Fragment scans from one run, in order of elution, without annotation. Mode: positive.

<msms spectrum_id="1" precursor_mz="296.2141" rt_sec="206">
<mz>296.2138 158.1178 98.0979 238.1756 116.0686 116.1099</mz>
<I>100 17 11 9 5 4</I>
</msms>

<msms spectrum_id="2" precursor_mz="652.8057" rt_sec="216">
<mz>652.8047 129.1033 344.1224 544.2040 226.1181 130.0885 213.0894 258.1414 516.2098 276.1579</mz>
<I>100 34 18 18 17 13 10 9 8 8</I>
</msms>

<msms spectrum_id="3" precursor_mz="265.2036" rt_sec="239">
<mz>265.2043 244.1801 198.1550 235.1732 207.1608 206.1727 245.1811 256.1966 112.1170 199.1547</mz>
<I>100 55 21 12 10 5 4 3 3 3</I>
</msms>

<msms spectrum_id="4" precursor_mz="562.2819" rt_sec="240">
<mz>129.1026 213.0865 240.1338 226.1209 147.1130 559.9224 244.1326 120.0801 344.1284 215.1421</mz>
<I>100 66 61 55 42 37 32 30 27 25</I>
</msms>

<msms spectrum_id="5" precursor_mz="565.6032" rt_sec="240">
<mz>565.6038 129.1031 262.1395 213.0874 240.1343 409.2085 226.1183 244.1297 215.1420 147.1133</mz>
<I>100 29 11 10 10 9 8 7 6 5</I>
</msms>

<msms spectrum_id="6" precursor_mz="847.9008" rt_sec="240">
<mz>847.8997 129.1035 244.1278 226.1192 409.2029 775.3575 147.1133 661.8308 245.1300 373.1712</mz>
<I>100 30 23 17 12 9 9 8 8 8</I>
</msms>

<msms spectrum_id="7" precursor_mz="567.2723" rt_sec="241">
<mz>565.6038 129.1034 262.1391 240.1335 213.0874 147.1120 185.0896 344.1276 215.1376 226.1186</mz>
<I>100 21 9 9 8 7 6 6 6 5</I>
</msms>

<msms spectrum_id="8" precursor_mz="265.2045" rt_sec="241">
<mz>265.2040 244.1803 198.1566 235.1746 207.1612 206.1712 245.1815 256.1989 205.1627 214.1679</mz>
<I>100 36 13 10 5 4 3 3 2 2</I>
</msms>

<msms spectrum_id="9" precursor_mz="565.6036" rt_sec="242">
<mz>565.6053 129.1023 240.1339 226.1154 213.0877 409.2080 244.1276 262.1401 147.1158 185.0908</mz>
<I>100 24 14 9 9 8 8 7 7 6</I>
</msms>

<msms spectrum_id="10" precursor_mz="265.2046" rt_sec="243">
<mz>265.2044 244.1810 198.1566 235.1748 207.1625 245.1826 214.1713 206.1725 256.1968 112.1144</mz>
<I>100 39 15 14 5 4 4 4 3 2</I>
</msms>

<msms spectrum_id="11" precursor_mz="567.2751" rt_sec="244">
<mz>565.6044 129.1037 240.1327 185.0931 213.0889 262.1365 344.1255 244.1273 537.2943 104.0512</mz>
<I>100 25 15 15 15 11 10 9 8 6</I>
</msms>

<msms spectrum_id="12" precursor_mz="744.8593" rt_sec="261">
<mz>591.4228 158.1183 573.4093 116.1089 115.0742 434.3188 592.4193</mz>
<I>100 42 27 12 11 11 10</I>
</msms>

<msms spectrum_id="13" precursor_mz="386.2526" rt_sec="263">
<mz>386.2526 158.1185 98.0966 116.1060</mz>
<I>100 16 13 6</I>
</msms>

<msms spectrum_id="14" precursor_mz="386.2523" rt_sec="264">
<mz>386.2532 158.1189 116.1087 116.0705</mz>
<I>100 12 5 5</I>
</msms>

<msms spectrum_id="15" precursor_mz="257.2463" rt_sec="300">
<mz>167.0853 165.0704 168.0883 166.0768 152.0637 151.0582 169.0926</mz>
<I>100 16 15 12 10 5 3</I>
</msms>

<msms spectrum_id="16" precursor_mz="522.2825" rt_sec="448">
<mz>184.0744 520.3384 185.0776 125.0036 337.2765 350.2672 522.2848</mz>
<I>100 54 11 7 6 5 3</I>
</msms>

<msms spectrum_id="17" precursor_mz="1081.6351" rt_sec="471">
<mz>518.3210 519.3212 1081.6432 1013.6536 459.2473 1014.6406 104.1061 460.2493 932.5290 1015.6649</mz>
<I>100 35 29 22 21 17 11 10 9 6</I>
</msms>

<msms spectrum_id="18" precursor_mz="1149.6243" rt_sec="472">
<mz>518.3214 1149.6259 459.2512 104.1079 519.3225 460.2569 313.2688 932.5242 1013.6551 510.3513</mz>
<I>100 25 25 20 18 13 7 6 5 5</I>
</msms>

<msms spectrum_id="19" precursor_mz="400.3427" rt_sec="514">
<mz>400.3422 341.2725 144.1034</mz>
<I>100 11 5</I>
</msms>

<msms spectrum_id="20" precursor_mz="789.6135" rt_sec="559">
<mz>184.0738 185.0759 785.5911 789.6219 786.5789 787.6393 279.2673 787.5734 125.0009 146.9826</mz>
<I>100 14 13 11 9 8 7 7 6 6</I>
</msms>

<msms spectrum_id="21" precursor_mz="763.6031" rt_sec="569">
<mz>184.0740 759.5813 185.0775 760.5777 125.0025 761.5774 578.5176 186.0775 627.5447</mz>
<I>100 22 20 12 6 5 5 4 3</I>
</msms>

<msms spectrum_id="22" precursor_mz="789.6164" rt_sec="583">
<mz>184.0743 789.6198 786.5923 785.5878 185.0750 787.5961 186.0736 787.6724 124.9976 649.5072</mz>
<I>100 15 15 15 12 12 8 7 5 4</I>
</msms>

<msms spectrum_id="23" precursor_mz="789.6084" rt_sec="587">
<mz>184.0736 146.9820 185.0773 785.5803 186.0794 786.5914 787.5971 603.5372 279.2612 125.0001</mz>
<I>100 13 11 10 9 8 7 5 5 4</I>
</msms>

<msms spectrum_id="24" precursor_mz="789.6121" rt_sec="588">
<mz>184.0730 785.5812 789.6131 786.5911 146.9820 185.0753 649.5200 186.0803 124.9958 787.6621</mz>
<I>100 13 13 10 7 5 5 5 4 4</I>
</msms>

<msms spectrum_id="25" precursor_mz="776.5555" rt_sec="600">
<mz>146.9809 184.0722 575.5045 597.4886 774.6373 392.2910 639.1451 465.2406 721.4776 576.4937</mz>
<I>100 94 74 62 35 27 20 20 19 18</I>
</msms>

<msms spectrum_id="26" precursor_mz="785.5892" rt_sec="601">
<mz>184.0745 785.5883 185.0771 782.5680 146.9834 781.5558 125.0015 783.5607</mz>
<I>100 16 6 5 5 3 2 2</I>
</msms>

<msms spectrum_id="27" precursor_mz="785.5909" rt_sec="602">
<mz>184.0747 785.5907 185.0779 782.5653 781.5551 125.0003 146.9824 783.5709</mz>
<I>100 17 5 5 4 4 3 3</I>
</msms>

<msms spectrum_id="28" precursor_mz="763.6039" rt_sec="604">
<mz>184.0740 759.5710 760.5730 185.0769 186.0764 761.5923 627.5311 125.0012 763.5962 577.5210</mz>
<I>100 25 16 11 8 7 3 3 3 3</I>
</msms>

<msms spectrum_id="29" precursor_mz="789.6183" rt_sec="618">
<mz>184.0741 785.5934 789.6207 185.0763 786.5947 186.0795 124.9988 787.6597 604.5349 146.9815</mz>
<I>100 14 13 12 7 6 5 4 3 3</I>
</msms>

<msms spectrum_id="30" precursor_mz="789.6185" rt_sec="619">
<mz>184.0741 185.0772 785.5920 789.6208 786.5982 787.6614 146.9830 787.5964 186.0752 603.5337</mz>
<I>100 17 12 11 7 6 5 5 4 4</I>
</msms>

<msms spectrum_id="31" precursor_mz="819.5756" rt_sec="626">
<mz>184.0733 819.5657 146.9813 635.5005 816.6845 816.6351 185.0777 816.5889 754.5290 817.5633</mz>
<I>100 38 32 22 11 11 10 10 9 9</I>
</msms>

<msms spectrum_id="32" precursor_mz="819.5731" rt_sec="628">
<mz>184.0728 146.9817 819.5695 635.5090 185.0776 816.5632 815.6876 815.5644 754.5413 816.7037</mz>
<I>100 47 38 23 16 14 12 11 11 10</I>
</msms>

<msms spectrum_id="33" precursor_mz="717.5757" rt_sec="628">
<mz>184.0726 577.5218 717.5762 578.5178 185.0759 647.4108 437.1792 301.2132 125.0028</mz>
<I>100 15 15 8 5 5 4 3 3</I>
</msms>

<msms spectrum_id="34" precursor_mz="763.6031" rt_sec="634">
<mz>184.0736 759.5693 760.5708 185.0763 186.0781 763.6129 577.5167 761.5715 125.0013 98.9852</mz>
<I>100 18 12 9 4 4 4 4 4 3</I>
</msms>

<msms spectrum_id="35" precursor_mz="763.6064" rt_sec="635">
<mz>184.0741 759.5709 185.0772 760.5748 761.5699 186.0761 763.5984 125.0003 577.5168 104.1055</mz>
<I>100 25 13 12 5 5 4 4 3 3</I>
</msms>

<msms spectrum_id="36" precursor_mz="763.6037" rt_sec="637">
<mz>184.0745 759.5691 760.5735 185.0765 761.5865 763.6006 125.0008 186.0795</mz>
<I>100 19 18 11 6 3 3 3</I>
</msms>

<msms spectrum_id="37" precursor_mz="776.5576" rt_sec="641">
<mz>146.9826 184.0730 774.5446 597.4782 774.6326 721.4724 389.2983 575.5024 742.5401 776.5505</mz>
<I>100 93 39 39 30 26 24 23 21 19</I>
</msms>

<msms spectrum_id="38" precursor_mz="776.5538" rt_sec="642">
<mz>184.0712 146.9813 774.5414 774.6352 597.4841 721.4623 731.4749 185.0741 279.2672 743.5309</mz>
<I>100 93 29 24 21 13 13 12 11 11</I>
</msms>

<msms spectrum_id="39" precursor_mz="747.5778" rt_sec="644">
<mz>184.0732 185.0772 747.5804 603.5364 604.5424 744.5374 200.9535 745.5486 389.3047 540.8825</mz>
<I>100 20 18 18 13 11 9 7 6 6</I>
</msms>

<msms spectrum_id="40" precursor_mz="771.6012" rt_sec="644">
<mz>184.0742 768.5839 769.5722 185.0740 628.5276 627.5388 146.9828 125.0039 732.5305 766.6057</mz>
<I>100 31 24 18 17 17 11 9 8 7</I>
</msms>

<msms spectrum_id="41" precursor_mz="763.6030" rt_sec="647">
<mz>184.0742 185.0788 760.5722 759.5762 125.0002 186.0810 146.9835 761.5836 577.5199 578.5305</mz>
<I>100 16 14 12 7 6 5 3 3 3</I>
</msms>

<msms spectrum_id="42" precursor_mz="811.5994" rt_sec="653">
<mz>184.0735 811.5980 185.0752 808.5759 146.9814 807.5720 124.9990 809.5757</mz>
<I>100 11 7 5 5 4 3 2</I>
</msms>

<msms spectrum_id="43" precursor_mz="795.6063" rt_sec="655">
<mz>184.0732 795.6030 792.5881 185.0771 146.9828 793.5876 125.0013 791.5800 186.0757</mz>
<I>100 24 7 6 5 4 4 3 3</I>
</msms>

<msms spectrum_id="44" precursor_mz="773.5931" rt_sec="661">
<mz>184.0732 769.5895 770.5875 185.0778 771.6016 186.0799 773.5897 124.9992 146.9836 742.5374</mz>
<I>100 31 20 17 9 6 5 5 3 3</I>
</msms>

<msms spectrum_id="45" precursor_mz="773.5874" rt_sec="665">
<mz>184.0733 769.5883 770.5870 185.0759 771.5969 124.9995 773.5870 742.5294 146.9820 186.0765</mz>
<I>100 28 21 16 9 7 5 4 3 3</I>
</msms>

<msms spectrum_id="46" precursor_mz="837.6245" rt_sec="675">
<mz>184.0737 834.5951 835.6652 652.5952 837.6154 185.0760 833.5894 146.9809 653.6044 654.5609</mz>
<I>100 28 17 13 12 9 9 8 6 5</I>
</msms>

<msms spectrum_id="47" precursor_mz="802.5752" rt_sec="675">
<mz>184.0728 146.9829 623.4973 185.0758 781.5505 799.6276 800.6605 784.5713 780.5443 790.5736</mz>
<I>100 72 24 17 16 12 12 10 10 10</I>
</msms>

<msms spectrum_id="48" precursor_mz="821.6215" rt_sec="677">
<mz>184.0737 817.5911 818.5898 146.9816 819.5812 821.6129 185.0770 759.5224 634.5286 810.5847</mz>
<I>100 25 20 18 16 13 10 7 6 6</I>
</msms>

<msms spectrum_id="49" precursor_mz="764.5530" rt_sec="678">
<mz>184.0736 146.9821 764.5538 762.5956 697.5242 185.0751 124.9995 760.5804 638.4415 585.4963</mz>
<I>100 15 14 6 4 3 2 2 2 2</I>
</msms>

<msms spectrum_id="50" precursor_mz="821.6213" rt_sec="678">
<mz>184.0728 817.5825 818.5914 819.5782 146.9819 821.6260 185.0767 638.4758 635.5054 806.5601</mz>
<I>100 22 15 14 13 12 11 6 5 5</I>
</msms>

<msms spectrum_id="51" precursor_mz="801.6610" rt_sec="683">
<mz>184.0733 185.0786 623.4982 146.9824 797.5977 790.5706 186.0755 772.5735 780.5458 799.6461</mz>
<I>100 15 10 10 8 7 7 6 5 5</I>
</msms>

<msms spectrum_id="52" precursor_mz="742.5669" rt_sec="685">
<mz>184.0736 742.5653 603.5328 740.5542 604.5388 146.9816 185.0748 124.9990 339.2923 697.5200</mz>
<I>100 25 23 11 10 7 5 5 3 2</I>
</msms>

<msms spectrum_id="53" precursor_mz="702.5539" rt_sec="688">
<mz>184.0734 702.5441 185.0752</mz>
<I>100 10 6</I>
</msms>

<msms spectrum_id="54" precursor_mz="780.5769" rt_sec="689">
<mz>184.0739 780.5803 185.0770 575.5178 146.9846 389.3044 125.0014 753.5912 390.2690 720.5636</mz>
<I>100 14 8 5 5 4 4 3 3 3</I>
</msms>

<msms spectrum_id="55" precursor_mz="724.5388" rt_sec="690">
<mz>184.0741 540.4723 721.5613 185.0766 720.5598 146.9809 541.4780 724.5394 722.5653 125.0000</mz>
<I>100 27 23 21 18 15 13 12 9 7</I>
</msms>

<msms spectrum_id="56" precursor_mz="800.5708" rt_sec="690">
<mz>184.0736 798.5977 797.6069 185.0780 796.6189 186.0789 797.5198 768.5718 790.5654 125.0028</mz>
<I>100 18 11 10 6 6 6 5 5 5</I>
</msms>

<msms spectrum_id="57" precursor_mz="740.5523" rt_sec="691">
<mz>184.0736 603.5286 125.0003 185.0730 146.9819 537.4767 736.5747 724.5341 723.5440 604.5289</mz>
<I>100 12 7 7 6 4 4 3 3 3</I>
</msms>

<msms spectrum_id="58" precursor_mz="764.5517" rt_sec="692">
<mz>184.0731 762.5972 707.4905 185.0776 764.5518 146.9815 583.5029 164.0072 563.5019 577.5283</mz>
<I>100 15 7 6 6 6 5 5 4 3</I>
</msms>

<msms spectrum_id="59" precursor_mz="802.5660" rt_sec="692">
<mz>184.0728 146.9825 185.0775 802.5638 800.5306 800.5753 466.5381 799.6144 601.5190 623.5019</mz>
<I>100 20 12 11 10 9 8 8 8 8</I>
</msms>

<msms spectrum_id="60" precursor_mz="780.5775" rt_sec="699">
<mz>184.0733 146.9811 756.5552 780.5723 778.5436 185.0765 734.5701 387.2851 124.9995 186.0736</mz>
<I>100 11 9 7 6 5 4 4 3 3</I>
</msms>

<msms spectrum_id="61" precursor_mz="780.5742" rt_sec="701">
<mz>184.0748 756.5486 780.5726 734.5690 146.9819 125.0007 757.5652 649.5182 778.5543 387.2863</mz>
<I>100 15 12 11 11 6 6 6 6 5</I>
</msms>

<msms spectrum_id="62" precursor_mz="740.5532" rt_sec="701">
<mz>184.0741 736.5777 185.0777 737.5878 186.0784 603.5345 125.0017 146.9817 738.5814 723.5433</mz>
<I>100 29 19 13 12 8 6 6 5 3</I>
</msms>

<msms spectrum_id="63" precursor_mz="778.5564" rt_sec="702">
<mz>184.0742 146.9812 775.5410 775.6210 387.2892 185.0757 756.5519 551.5055 776.5685 265.2471</mz>
<I>100 19 11 11 10 10 8 7 7 6</I>
</msms>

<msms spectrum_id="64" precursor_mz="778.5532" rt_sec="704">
<mz>184.0737 778.5472 146.9801 756.5646 185.0751 775.5507 776.5585 387.2880 774.5352 120.9652</mz>
<I>100 28 14 8 7 7 7 6 6 6</I>
</msms>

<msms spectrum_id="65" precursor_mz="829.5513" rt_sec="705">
<mz>184.0725 649.5112 146.9812 627.5292 829.5502 773.5092 650.5199 341.3068 826.6499 469.2773</mz>
<I>100 75 72 20 19 18 16 14 11 11</I>
</msms>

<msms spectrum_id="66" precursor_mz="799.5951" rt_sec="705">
<mz>184.0723 782.5699 760.5765 796.6021 797.5236 146.9842 761.5917 756.5447 799.5942 797.6144</mz>
<I>100 13 9 9 8 8 6 6 6 4</I>
</msms>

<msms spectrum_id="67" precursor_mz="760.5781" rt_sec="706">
<mz>184.0734 760.5793 185.0759 757.5479 146.9817 756.5411 758.5549 124.9997</mz>
<I>100 38 7 5 4 4 3 3</I>
</msms>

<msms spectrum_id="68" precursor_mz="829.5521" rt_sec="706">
<mz>184.0726 146.9810 649.5091 650.5165 627.5262 341.3018 757.5521 826.5391 825.5194 203.1817</mz>
<I>100 68 45 19 11 9 8 8 7 7</I>
</msms>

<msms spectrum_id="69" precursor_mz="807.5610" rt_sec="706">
<mz>184.0735 185.0757</mz>
<I>100 3</I>
</msms>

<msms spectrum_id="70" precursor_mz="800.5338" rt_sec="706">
<mz>184.0718 798.5834 146.9814 797.5206 783.5490 796.5051 760.5775 761.6010 782.5672 124.9994</mz>
<I>100 19 14 9 8 8 8 7 7 5</I>
</msms>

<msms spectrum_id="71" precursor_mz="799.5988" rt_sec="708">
<mz>184.0724 146.9817 185.0757 796.6006 783.5674 756.5483 782.5632 761.5892 796.5318 760.5706</mz>
<I>100 18 11 11 11 10 9 8 8 7</I>
</msms>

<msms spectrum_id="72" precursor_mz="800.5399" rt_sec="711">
<mz>184.0724 185.0768 146.9817 800.5474 796.5234 782.5610 783.5613 798.5895 797.5249 760.5872</mz>
<I>100 17 16 14 12 11 10 9 8 7</I>
</msms>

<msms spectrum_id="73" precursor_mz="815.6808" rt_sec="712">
<mz>184.0724 811.5927 812.5950 813.6728 185.0745 813.6009 125.0003 815.6834 186.0758</mz>
<I>100 15 11 11 10 4 4 3 3</I>
</msms>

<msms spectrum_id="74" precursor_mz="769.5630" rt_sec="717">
<mz>184.0735 756.5513 760.5863 757.5479 761.5836 146.9815 767.5648 599.4999 573.4885 697.4752</mz>
<I>100 13 9 8 8 7 5 4 4 4</I>
</msms>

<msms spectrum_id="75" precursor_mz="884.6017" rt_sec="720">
<mz>884.6035 283.0155 184.0699 146.9818 881.5198 756.5301 387.2833 347.0879 365.1012 625.5191</mz>
<I>100 13 11 10 7 6 5 5 4 4</I>
</msms>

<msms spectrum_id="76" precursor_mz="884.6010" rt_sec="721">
<mz>884.6015 283.0164 184.0736 722.5579 782.5567 146.9832 609.5123 882.4994 347.0906 284.0206</mz>
<I>100 12 4 4 3 2 2 2 2 2</I>
</msms>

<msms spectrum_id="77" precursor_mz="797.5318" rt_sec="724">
<mz>184.0735 794.6049 756.5511 795.6119 185.0776 782.5656 794.4948 146.9828 339.2835 760.5818</mz>
<I>100 24 16 13 12 10 9 8 8 7</I>
</msms>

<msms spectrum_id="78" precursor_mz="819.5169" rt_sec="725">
<mz>184.0741 819.5195 340.2948 339.2912 817.4971 362.2754 459.2437 481.2367 146.9813 756.5558</mz>
<I>100 37 21 19 17 17 16 16 15 11</I>
</msms>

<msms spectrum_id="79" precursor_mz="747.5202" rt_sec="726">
<mz>184.0755 734.5688 146.9838 735.5820 551.5015 185.0780 313.2752 311.2571 573.4839 312.2607</mz>
<I>100 24 12 10 7 7 6 6 6 6</I>
</msms>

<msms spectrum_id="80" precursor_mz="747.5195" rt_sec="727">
<mz>184.0741 734.5721 735.5756 745.6014 146.9820 551.5089 573.4885 744.5908 337.2756 185.0774</mz>
<I>100 22 13 11 10 9 9 9 9 8</I>
</msms>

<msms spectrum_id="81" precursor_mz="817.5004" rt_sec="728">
<mz>184.0744 817.5005 814.6875 813.6854 339.2938 185.0764 815.6949 195.0030 361.2739 340.2929</mz>
<I>100 20 17 15 14 11 9 8 7 7</I>
</msms>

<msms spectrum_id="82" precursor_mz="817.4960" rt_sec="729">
<mz>184.0739 814.6906 817.4946 185.0764 813.6811 815.6899 339.2906 461.2037 340.2963 629.5460</mz>
<I>100 22 21 15 14 13 10 6 6 6</I>
</msms>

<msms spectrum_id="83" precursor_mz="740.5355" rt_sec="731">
<mz>184.0750 736.5768 737.5780 185.0774 186.0801 597.4938 738.5909 598.4967 311.2607 125.0002</mz>
<I>100 41 25 18 18 14 9 8 8 6</I>
</msms>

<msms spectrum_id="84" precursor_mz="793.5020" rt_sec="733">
<mz>184.0744 339.2902 337.2747 793.5022 195.0046 340.2934 338.2791 600.5043 601.5131 146.9818</mz>
<I>100 66 64 59 54 26 25 24 16 15</I>
</msms>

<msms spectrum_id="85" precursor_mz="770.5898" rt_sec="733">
<mz>184.0749 599.5013 756.5510 760.5887 337.2742 768.5884 629.5523 146.9834 339.2909 757.5652</mz>
<I>100 18 14 13 13 10 10 9 7 5</I>
</msms>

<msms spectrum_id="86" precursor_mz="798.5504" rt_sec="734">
<mz>184.0748 795.5145 146.9837 794.5996 185.0769 195.0047 796.5239 798.5613 795.6067 782.5732</mz>
<I>100 24 18 15 13 13 12 9 8 8</I>
</msms>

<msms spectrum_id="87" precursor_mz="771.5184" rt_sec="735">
<mz>184.0734 760.5857 146.9831 599.5065 757.5568 756.5522 761.5909 185.0759 629.5516 337.2713</mz>
<I>100 21 17 13 13 12 12 10 9 8</I>
</msms>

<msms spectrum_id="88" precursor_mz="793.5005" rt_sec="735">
<mz>184.0741 195.0038 793.4996 339.2884 337.2733 600.5030 338.2761 601.5060 734.5684 340.2916</mz>
<I>100 68 48 41 29 23 21 15 13 13</I>
</msms>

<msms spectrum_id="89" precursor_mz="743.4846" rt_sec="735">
<mz>184.0735 195.0039 743.4839 550.4875 734.5682 551.4924 146.9824 185.0752 735.5684 700.4902</mz>
<I>100 71 66 41 27 25 17 12 12 12</I>
</msms>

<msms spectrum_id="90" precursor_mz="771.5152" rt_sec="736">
<mz>184.0730 760.5798 146.9824 756.5519 195.0028 337.2755 599.4879 757.5502 629.5490 769.5038</mz>
<I>100 23 21 15 12 12 12 11 10 10</I>
</msms>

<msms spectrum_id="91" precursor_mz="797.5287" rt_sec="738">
<mz>184.0734 146.9820 794.6025 795.5300 782.5500 794.4931 795.6066 756.5618 761.5821 185.0771</mz>
<I>100 20 19 16 16 14 12 12 9 9</I>
</msms>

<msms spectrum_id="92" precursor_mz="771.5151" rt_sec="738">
<mz>184.0723 195.0019 146.9823 760.5783 769.4945 756.5493 761.5884 629.5505 185.0771 768.5729</mz>
<I>100 27 22 21 20 14 12 9 8 8</I>
</msms>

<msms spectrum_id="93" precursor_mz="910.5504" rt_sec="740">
<mz>283.0191 910.5529 628.5353 629.5376 341.3065 284.0230 627.5396 342.3079 649.5189 265.0096</mz>
<I>100 47 21 16 16 14 14 11 10 10</I>
</msms>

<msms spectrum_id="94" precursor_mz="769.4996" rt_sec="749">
<mz>184.0744 195.0045 769.5018 146.9821 760.5860 576.5091 577.5066 761.5848 756.5527 575.5025</mz>
<I>100 54 47 23 20 16 13 12 10 9</I>
</msms>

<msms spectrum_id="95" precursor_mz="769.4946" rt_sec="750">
<mz>184.0730 769.4942 195.0037 313.2713 339.2858 761.5855 146.9808 760.5727 577.5076 576.5051</mz>
<I>100 50 40 33 24 23 21 17 17 16</I>
</msms>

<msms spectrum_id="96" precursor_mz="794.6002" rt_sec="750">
<mz>184.0743 601.5145 602.5173 195.0031 339.2884 603.5259 146.9823 794.5972 185.0780 198.9722</mz>
<I>100 40 35 28 24 20 17 14 14 12</I>
</msms>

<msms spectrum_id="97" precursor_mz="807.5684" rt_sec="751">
<mz>184.0736 625.5154 146.9828 807.5788 185.0755 803.5374 805.5676 125.0004 749.4981</mz>
<I>100 3 3 3 2 2 2 2 2</I>
</msms>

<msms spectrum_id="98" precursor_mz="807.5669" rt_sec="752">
<mz>184.0735 185.0775 146.9832 749.5040 807.5641 804.5478 625.5172 783.5579</mz>
<I>100 7 5 3 3 3 2 2</I>
</msms>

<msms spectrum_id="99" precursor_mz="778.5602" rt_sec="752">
<mz>184.0733 146.9822 776.5178 185.0773 339.2873 577.5161 125.0002 599.5017</mz>
<I>100 7 4 4 4 3 3 2</I>
</msms>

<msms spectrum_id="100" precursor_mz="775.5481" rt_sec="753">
<mz>184.0738 339.2903 340.2938 761.5873 601.5190 760.5851 146.9828 771.5177 185.0803 772.5237</mz>
<I>100 44 18 11 10 10 10 9 8 8</I>
</msms>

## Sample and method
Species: Homo sapiens
MS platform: maXis
Sample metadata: material: lung tissue; extract: ethyl acetate:methanol:water 2:2:1; clinical group: cystic fibrosis
Project: Cystic Fibrosis Human lung tissue
